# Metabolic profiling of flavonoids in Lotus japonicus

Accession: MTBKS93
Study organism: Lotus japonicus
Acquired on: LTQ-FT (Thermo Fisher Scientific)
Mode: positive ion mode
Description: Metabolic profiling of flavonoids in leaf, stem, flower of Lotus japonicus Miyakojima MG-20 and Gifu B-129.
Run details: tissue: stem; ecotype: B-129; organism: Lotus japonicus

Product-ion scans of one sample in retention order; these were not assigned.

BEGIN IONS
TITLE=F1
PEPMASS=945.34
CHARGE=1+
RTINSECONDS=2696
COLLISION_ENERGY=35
927.11 32
926.87 37
926.60 27
925.78 100
925.07 22
914.86 59
909.11 18
902.10 17
897.01 32
879.11 33
797.95 18
696.87 25
680.86 19
678.91 25
666.96 99
648.96 20
616.80 17
605.00 34
601.00 24
600.46 22
441.17 16
407.14 24
366.98 22
365.08 20
356.96 18
353.07 18
325.02 19
323.09 18
END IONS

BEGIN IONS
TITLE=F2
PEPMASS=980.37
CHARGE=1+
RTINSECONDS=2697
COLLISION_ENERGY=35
961.13 12
946.13 14
945.79 15
944.77 100
944.00 15
937.54 21
937.35 22
914.96 29
914.73 20
914.51 17
897.45 11
696.99 20
696.82 20
667.01 43
666.70 33
604.96 29
601.08 14
600.64 17
587.10 15
573.10 13
569.03 20
558.95 15
367.05 14
357.05 19
340.99 20
340.73 17
325.06 22
323.02 18
END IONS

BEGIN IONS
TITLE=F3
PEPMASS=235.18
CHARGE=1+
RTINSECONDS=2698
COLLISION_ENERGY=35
86.86 5
85.88 100
END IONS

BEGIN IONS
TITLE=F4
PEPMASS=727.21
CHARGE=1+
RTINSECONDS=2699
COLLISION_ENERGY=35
708.83 13
708.09 9
673.00 10
551.03 25
550.78 31
546.82 16
544.68 19
544.27 10
532.87 54
527.06 8
520.89 77
515.01 77
502.98 15
497.03 8
485.09 15
484.85 12
467.04 11
411.04 19
393.05 12
382.97 35
382.64 32
369.17 25
368.94 25
364.96 18
347.04 17
345.04 45
327.05 100
303.00 80
END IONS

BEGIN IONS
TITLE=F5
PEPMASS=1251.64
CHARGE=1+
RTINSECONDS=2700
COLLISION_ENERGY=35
1235.04 16
1149.21 13
1104.95 100
1089.30 11
925.04 9
912.76 9
858.67 15
811.40 25
811.09 10
810.71 24
810.33 30
797.17 15
796.92 15
780.95 35
767.08 23
762.84 13
635.13 30
634.88 23
617.12 56
616.83 66
605.18 12
605.00 17
599.19 78
598.65 19
581.29 43
441.11 50
423.27 37
422.95 18
END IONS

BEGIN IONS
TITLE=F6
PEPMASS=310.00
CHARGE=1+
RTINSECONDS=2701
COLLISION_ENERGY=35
291.05 4
282.98 12
281.91 100
280.96 15
279.06 5
268.85 8
267.83 63
266.86 7
246.90 20
245.92 53
244.98 19
243.96 30
239.90 3
210.97 5
210.18 3
209.95 4
209.03 8
208.04 5
203.85 22
201.83 13
176.82 10
174.96 5
END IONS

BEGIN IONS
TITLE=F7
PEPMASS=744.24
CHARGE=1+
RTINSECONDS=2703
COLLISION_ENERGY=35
726.89 100
726.19 14
725.23 20
724.91 7
724.77 8
723.95 3
720.50 5
716.08 4
713.21 4
705.25 4
701.14 5
699.18 3
696.73 3
696.16 5
681.92 5
656.09 5
624.81 4
623.08 6
613.10 3
583.26 6
575.32 5
569.09 6
567.27 3
565.38 4
554.04 3
553.18 5
487.22 4
302.90 3
END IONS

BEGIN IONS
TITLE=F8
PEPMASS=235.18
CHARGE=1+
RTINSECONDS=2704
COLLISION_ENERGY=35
86.92 4
85.95 100
END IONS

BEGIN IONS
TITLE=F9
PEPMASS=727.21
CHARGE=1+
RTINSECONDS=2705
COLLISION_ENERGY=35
673.07 9
550.88 20
545.80 8
544.60 33
533.03 41
527.00 8
521.79 8
520.91 55
514.92 58
503.16 9
502.89 11
497.11 8
485.01 11
484.72 8
467.09 11
411.06 13
383.52 12
383.02 51
382.67 56
382.28 28
381.92 9
369.00 24
364.97 26
347.01 41
345.08 25
329.04 10
327.00 100
303.07 71
END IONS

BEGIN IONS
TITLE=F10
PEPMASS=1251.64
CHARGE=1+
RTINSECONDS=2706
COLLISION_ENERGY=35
1106.09 19
1105.00 100
1089.34 9
1074.45 12
943.10 8
928.58 9
810.33 8
796.79 9
781.18 13
780.87 12
767.11 9
766.83 13
766.64 8
762.89 12
634.90 29
617.54 10
617.07 56
616.79 59
604.99 13
604.77 19
600.09 9
599.13 78
582.26 8
581.27 45
458.77 9
441.24 45
423.38 42
423.16 42
END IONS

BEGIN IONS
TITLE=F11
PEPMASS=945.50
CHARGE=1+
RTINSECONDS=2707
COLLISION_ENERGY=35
926.00 16
798.02 35
797.66 19
797.08 38
617.79 14
616.94 26
616.51 13
615.96 16
615.05 77
600.19 24
599.92 13
599.18 20
598.12 14
597.12 50
579.36 16
571.14 23
553.13 15
457.10 37
442.28 13
441.24 22
441.00 24
440.13 16
439.14 100
424.28 12
423.20 24
422.33 17
421.23 86
403.27 14
END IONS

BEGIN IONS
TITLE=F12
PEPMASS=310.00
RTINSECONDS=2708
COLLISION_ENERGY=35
282.89 11
281.89 100
280.99 14
279.96 4
279.01 7
268.83 9
267.86 67
266.87 8
252.92 4
247.82 4
246.93 19
245.98 66
244.97 19
244.00 36
239.82 7
224.92 4
211.04 5
210.86 4
209.99 6
208.98 7
208.08 6
207.79 4
203.85 27
203.00 7
201.94 12
176.91 11
176.63 6
174.81 5
END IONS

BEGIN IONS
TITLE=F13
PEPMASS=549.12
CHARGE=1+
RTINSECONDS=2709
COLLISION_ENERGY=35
462.94 6
302.05 16
301.05 100
END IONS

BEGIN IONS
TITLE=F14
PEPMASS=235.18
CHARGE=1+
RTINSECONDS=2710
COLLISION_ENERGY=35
86.95 6
85.95 100
END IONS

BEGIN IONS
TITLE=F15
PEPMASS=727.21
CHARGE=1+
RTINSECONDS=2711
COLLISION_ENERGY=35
710.08 9
708.91 20
708.01 10
690.82 15
672.88 15
550.88 35
545.74 8
545.45 9
544.66 57
532.96 66
520.89 64
514.95 75
503.00 16
484.91 18
410.99 24
392.99 8
383.92 12
383.58 8
382.88 73
382.50 72
369.00 25
364.98 38
347.06 37
345.00 36
329.13 16
327.02 100
310.92 8
302.97 80
END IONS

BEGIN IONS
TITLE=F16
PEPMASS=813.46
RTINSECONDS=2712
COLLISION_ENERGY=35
803.26 18
802.85 61
802.37 14
794.18 7
789.25 7
788.69 23
738.36 10
738.15 8
737.72 41
737.28 100
736.75 21
736.37 13
723.29 10
722.99 8
681.23 14
680.84 32
680.39 15
680.14 15
679.78 7
633.07 7
616.18 7
615.22 33
597.21 11
457.21 31
439.93 21
439.19 24
437.88 27
421.19 13
END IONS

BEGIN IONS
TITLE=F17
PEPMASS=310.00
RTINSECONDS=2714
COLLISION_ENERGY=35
291.08 3
282.93 12
281.90 100
280.91 15
279.00 7
268.87 6
267.83 48
266.82 6
246.97 12
245.96 64
245.00 18
244.00 28
239.83 5
210.94 4
209.99 4
208.96 10
207.91 6
203.92 22
201.84 11
176.89 6
END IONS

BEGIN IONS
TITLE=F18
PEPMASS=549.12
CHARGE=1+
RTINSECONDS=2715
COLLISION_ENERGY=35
462.94 5
302.01 16
301.07 100
END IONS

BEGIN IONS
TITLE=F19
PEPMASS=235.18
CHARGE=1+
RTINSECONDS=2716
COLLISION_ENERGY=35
86.91 6
85.90 100
END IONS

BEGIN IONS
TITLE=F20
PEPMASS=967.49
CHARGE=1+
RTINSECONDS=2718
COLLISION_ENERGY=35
631.48 5
631.25 5
630.35 32
629.34 100
362.07 3
361.00 12
342.90 5
END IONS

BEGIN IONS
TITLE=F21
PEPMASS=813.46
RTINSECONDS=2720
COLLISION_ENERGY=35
803.26 13
802.77 73
794.31 11
789.81 6
789.29 19
788.74 19
738.72 6
738.38 9
737.37 100
736.73 21
736.39 17
723.81 9
723.26 9
680.79 53
680.26 14
679.84 6
666.74 11
632.97 19
632.62 8
615.15 33
597.22 6
457.31 20
439.91 17
439.18 16
437.86 37
421.30 6
421.06 6
343.96 6
END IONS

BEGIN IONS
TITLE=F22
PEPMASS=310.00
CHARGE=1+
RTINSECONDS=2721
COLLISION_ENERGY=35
291.12 4
290.92 4
283.08 10
282.86 16
281.92 100
280.96 15
279.04 10
268.80 6
267.83 69
266.94 8
265.88 4
246.91 20
245.93 72
245.00 23
244.01 36
239.89 3
224.91 5
224.72 4
210.86 3
210.00 6
209.04 10
208.06 7
203.89 25
202.91 6
201.90 15
176.89 11
174.91 5
END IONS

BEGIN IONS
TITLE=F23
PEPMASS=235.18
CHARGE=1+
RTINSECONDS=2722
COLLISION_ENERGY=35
86.91 5
85.91 100
END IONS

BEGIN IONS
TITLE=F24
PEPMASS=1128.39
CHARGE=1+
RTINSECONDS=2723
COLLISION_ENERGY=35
1109.80 6
1109.62 7
1109.26 5
1108.63 34
1098.72 6
1098.55 5
1098.40 5
1074.85 11
1069.67 22
1069.46 21
1068.59 100
1067.58 15
1067.16 7
1066.87 5
1066.56 3
1064.81 5
1044.92 10
1040.58 3
1008.82 4
997.49 5
996.43 5
896.91 7
796.81 3
779.02 4
610.87 3
507.16 5
506.96 6
503.07 3
END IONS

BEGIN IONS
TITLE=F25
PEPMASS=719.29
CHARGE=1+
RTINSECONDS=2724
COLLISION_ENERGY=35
701.24 18
701.00 13
700.05 13
698.97 11
698.74 7
683.08 8
674.21 7
657.00 7
646.26 7
645.95 9
623.04 7
558.39 8
543.42 9
543.16 9
542.04 16
541.32 10
541.01 10
526.99 9
508.86 7
340.89 30
325.27 7
325.00 11
324.14 9
323.05 100
311.11 40
291.04 23
279.07 12
251.02 8
END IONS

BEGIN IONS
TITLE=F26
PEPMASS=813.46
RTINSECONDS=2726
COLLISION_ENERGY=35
803.22 22
802.78 72
795.29 5
794.26 9
793.80 6
789.36 6
789.13 9
788.73 27
737.73 39
737.22 100
736.30 11
736.10 11
723.85 7
723.35 7
723.20 7
681.31 14
680.70 29
680.31 19
679.73 7
666.74 13
632.79 6
615.16 12
614.79 5
457.17 9
439.92 13
439.06 8
437.92 27
343.95 5
END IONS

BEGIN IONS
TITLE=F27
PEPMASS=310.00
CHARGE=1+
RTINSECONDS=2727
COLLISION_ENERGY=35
283.08 9
282.88 11
281.92 100
280.96 13
279.14 6
268.87 6
267.83 59
266.77 8
247.90 3
246.89 19
245.92 64
244.96 24
243.92 34
239.94 5
210.94 5
209.96 5
209.00 10
208.05 9
204.90 4
203.89 21
202.90 5
201.82 11
179.94 4
176.90 10
174.95 5
END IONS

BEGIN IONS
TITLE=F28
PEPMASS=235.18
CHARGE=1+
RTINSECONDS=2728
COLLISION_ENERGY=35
215.03 3
86.94 5
85.96 100
END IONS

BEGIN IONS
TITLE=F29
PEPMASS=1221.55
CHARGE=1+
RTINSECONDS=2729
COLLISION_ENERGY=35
1204.18 12
1076.15 15
1074.91 100
1060.28 11
1059.24 12
894.74 14
882.88 13
811.01 14
810.64 13
736.93 65
718.99 29
718.71 25
718.50 11
701.12 36
700.74 25
683.13 22
682.88 18
679.10 10
665.10 15
646.94 19
639.20 15
629.22 14
628.93 13
471.04 51
453.23 64
452.71 11
435.15 21
394.95 16
END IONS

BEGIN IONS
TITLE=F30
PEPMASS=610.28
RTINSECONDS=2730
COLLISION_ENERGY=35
591.05 4
578.36 5
578.10 6
577.20 28
450.13 4
449.18 28
448.13 100
436.97 5
436.05 12
413.14 3
399.20 4
398.17 25
397.15 94
368.09 13
366.28 3
366.02 3
365.13 11
235.94 10
194.96 21
END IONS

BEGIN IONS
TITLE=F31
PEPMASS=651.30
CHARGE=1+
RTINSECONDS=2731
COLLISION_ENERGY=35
633.05 6
632.21 5
631.97 6
620.13 9
619.13 25
616.16 7
615.10 19
495.06 25
494.19 100
462.06 3
436.09 4
END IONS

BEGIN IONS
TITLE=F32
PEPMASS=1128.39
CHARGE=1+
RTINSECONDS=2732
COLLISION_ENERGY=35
1109.53 9
1108.55 30
1090.21 3
1075.03 6
1074.73 3
1070.72 4
1070.48 5
1069.59 21
1068.57 100
1067.62 15
1066.48 4
1045.08 4
1044.90 5
1040.55 4
997.54 7
996.72 3
866.38 3
644.42 3
643.40 4
507.04 10
END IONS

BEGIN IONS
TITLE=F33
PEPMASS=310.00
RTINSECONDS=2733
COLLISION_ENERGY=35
282.92 10
281.93 100
281.00 12
279.21 5
279.01 5
268.81 5
267.86 60
266.94 6
266.73 5
265.83 4
252.95 4
246.98 18
245.96 68
244.95 18
243.93 31
224.93 3
210.94 3
210.01 8
209.04 10
207.95 5
203.87 21
203.01 5
202.79 3
201.86 12
176.94 9
174.95 4
END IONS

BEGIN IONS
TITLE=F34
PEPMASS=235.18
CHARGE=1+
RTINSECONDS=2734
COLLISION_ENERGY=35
86.89 4
85.91 100
END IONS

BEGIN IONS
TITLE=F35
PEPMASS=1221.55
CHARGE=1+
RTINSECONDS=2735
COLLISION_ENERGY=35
1074.95 100
1059.13 14
883.03 12
882.63 7
882.38 9
826.76 8
811.24 8
810.73 8
736.88 54
736.53 23
719.11 38
718.77 33
701.00 36
683.19 16
682.91 14
664.99 7
646.91 16
646.74 17
635.09 11
634.95 11
629.25 14
488.76 10
471.06 55
453.09 48
435.45 8
435.17 21
413.49 7
407.27 7
END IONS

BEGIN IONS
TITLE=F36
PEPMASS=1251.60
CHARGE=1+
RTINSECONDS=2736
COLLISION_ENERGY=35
1118.95 70
1118.58 39
1118.18 13
1104.95 54
1089.51 9
972.93 64
957.11 10
956.69 13
810.85 20
810.45 14
792.91 12
792.42 9
780.82 41
648.99 34
648.69 35
634.77 67
630.98 25
619.04 28
618.70 20
616.87 10
613.14 24
472.95 73
472.14 13
455.16 100
437.20 72
425.32 13
425.06 11
397.33 10
END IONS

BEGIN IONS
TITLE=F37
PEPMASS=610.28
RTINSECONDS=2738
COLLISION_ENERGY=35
591.21 5
591.00 4
579.21 3
578.21 12
577.19 20
450.27 5
450.09 5
449.16 24
448.17 94
437.16 4
436.12 13
399.21 6
398.17 26
397.19 100
369.17 5
368.04 12
366.25 4
366.03 5
365.12 12
236.06 10
224.01 4
194.92 17
END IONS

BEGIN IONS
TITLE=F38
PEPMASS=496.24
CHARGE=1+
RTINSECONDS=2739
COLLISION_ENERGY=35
478.75 61
461.05 100
302.96 8
285.09 14
END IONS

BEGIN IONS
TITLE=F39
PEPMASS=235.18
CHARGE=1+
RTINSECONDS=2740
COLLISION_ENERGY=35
87.00 4
85.93 100
END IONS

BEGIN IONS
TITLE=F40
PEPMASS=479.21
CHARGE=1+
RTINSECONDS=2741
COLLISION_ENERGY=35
467.48 3
461.06 100
455.68 6
455.37 6
443.17 11
438.91 18
437.91 79
317.14 6
316.09 24
315.04 8
303.04 8
302.83 7
285.10 33
END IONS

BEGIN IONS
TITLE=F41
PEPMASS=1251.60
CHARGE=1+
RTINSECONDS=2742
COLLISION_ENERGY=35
1118.90 74
1118.42 33
1104.93 65
974.18 16
972.89 100
956.82 18
939.05 13
811.06 26
810.73 32
810.35 16
810.19 15
781.08 39
780.82 42
780.52 33
648.88 33
634.93 78
634.27 16
631.00 40
630.78 43
618.96 40
618.56 15
613.09 37
600.79 14
599.27 15
473.05 94
455.15 91
437.14 56
419.27 15
END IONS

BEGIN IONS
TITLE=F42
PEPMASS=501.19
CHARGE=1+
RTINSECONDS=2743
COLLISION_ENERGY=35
484.08 4
483.16 20
465.21 5
465.01 4
458.12 9
457.16 40
439.18 3
421.06 5
367.13 11
326.13 15
325.10 100
281.15 5
END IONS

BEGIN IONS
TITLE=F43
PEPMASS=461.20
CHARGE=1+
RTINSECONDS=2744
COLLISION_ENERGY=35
443.05 29
426.09 10
425.01 48
407.11 20
397.03 11
389.19 7
383.02 4
379.08 15
363.08 6
327.17 9
326.99 10
310.19 4
309.04 18
286.22 7
285.96 8
285.05 100
268.12 5
267.01 50
214.91 17
211.93 4
210.96 22
196.85 4
192.99 8
186.98 5
182.91 6
168.91 7
165.01 11
147.03 11
END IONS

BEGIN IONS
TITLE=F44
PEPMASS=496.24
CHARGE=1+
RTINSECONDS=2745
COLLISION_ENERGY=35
478.74 49
461.06 100
302.85 5
285.08 8
END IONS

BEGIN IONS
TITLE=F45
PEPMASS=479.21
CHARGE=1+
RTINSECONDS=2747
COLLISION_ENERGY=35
461.11 100
455.56 7
443.02 9
439.92 9
438.91 9
437.87 53
316.14 15
315.25 3
315.05 4
303.08 5
302.84 3
285.10 25
END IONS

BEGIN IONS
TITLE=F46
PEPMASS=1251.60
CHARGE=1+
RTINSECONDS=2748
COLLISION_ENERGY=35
1118.86 58
1118.40 30
1105.06 78
1104.70 75
1089.14 11
972.98 76
972.44 16
956.54 13
956.37 12
938.94 19
811.00 19
810.65 18
792.67 13
780.88 25
776.70 12
634.84 19
630.83 18
618.90 44
617.17 18
616.84 13
613.14 35
473.07 36
472.75 32
455.12 100
439.08 12
437.22 59
425.02 13
419.21 24
END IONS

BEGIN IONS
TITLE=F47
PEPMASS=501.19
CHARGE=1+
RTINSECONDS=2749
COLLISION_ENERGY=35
484.08 4
483.10 14
465.18 4
465.00 3
458.11 10
457.11 30
455.20 3
421.18 5
421.04 3
368.10 4
367.08 13
327.13 3
326.06 14
325.08 100
281.15 5
END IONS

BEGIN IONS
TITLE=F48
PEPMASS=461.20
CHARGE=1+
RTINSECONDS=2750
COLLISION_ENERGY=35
443.05 29
426.14 8
425.12 43
415.17 6
407.10 23
397.03 12
389.03 8
383.18 5
379.02 14
363.02 5
360.97 5
327.00 16
310.18 4
309.01 15
286.06 13
285.06 100
268.31 4
268.08 6
266.97 36
228.98 5
214.96 16
210.88 19
196.94 5
193.08 8
168.96 9
166.04 4
165.00 14
146.94 18
END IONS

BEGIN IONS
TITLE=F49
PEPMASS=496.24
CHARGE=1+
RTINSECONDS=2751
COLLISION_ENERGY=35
478.82 54
461.05 100
302.97 4
285.13 9
END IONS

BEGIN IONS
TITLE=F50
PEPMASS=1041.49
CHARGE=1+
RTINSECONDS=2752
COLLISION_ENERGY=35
895.00 61
879.99 3
733.02 50
715.00 25
703.27 3
697.04 5
696.84 4
557.15 100
539.13 13
521.27 4
521.06 5
END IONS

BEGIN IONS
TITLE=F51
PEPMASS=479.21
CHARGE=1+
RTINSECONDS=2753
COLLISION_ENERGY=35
461.05 89
455.53 11
455.15 9
443.00 11
439.84 5
438.90 13
437.89 100
317.03 3
316.06 3
303.03 6
285.10 18
END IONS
